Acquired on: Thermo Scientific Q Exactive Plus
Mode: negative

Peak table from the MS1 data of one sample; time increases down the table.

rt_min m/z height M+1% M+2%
0.84 376.100 2.1e6 - -
0.84 245.114 2.0e6 - -
0.84 167.021 1.9e6 - -
0.84 231.099 1.9e6 - -
0.84 172.062 1.8e6 - -
0.84 163.025 1.7e6 - -
0.84 229.083 1.7e6 - -
0.84 184.073 1.6e6 - -
0.84 228.099 1.6e6 - -
0.84 243.099 1.6e6 - -
0.84 261.073 1.6e6 - -
0.84 215.104 1.6e6 - -
0.84 204.051 1.5e6 - -
0.84 353.073 1.4e6 - -
0.84 217.119 1.3e6 - -
0.84 204.088 1.3e6 - -
0.84 369.104 1.2e6 - -
0.84 139.051 1.2e6 - -
0.84 193.072 1.2e6 - -
0.84 201.088 1.1e6 - -
0.84 238.072 9.9e5 - -
0.85 147.030 3.4e7 - -
0.85 188.057 1.1e7 7 -
0.85 129.019 5.4e6 - -
0.85 321.083 3.9e6 - -
0.85 145.014 3.2e6 - -
0.85 292.104 2.7e6 - -
0.85 101.024 2.2e6 - -
0.85 265.057 1.5e6 - -
0.85 227.997 1.4e6 - -
0.85 87.009 1.4e6 - -
0.85 276.073 1.4e6 - -
0.85 173.009 1.4e6 - -
0.85 116.072 1.3e6 - -
0.85 160.062 1.1e6 - -
0.85 273.073 1.1e6 - -
0.85 335.073 1.0e6 - -
0.87 89.024 7.7e6 4 -
0.87 103.004 6.2e6 - -
0.87 182.046 3.7e6 9 -
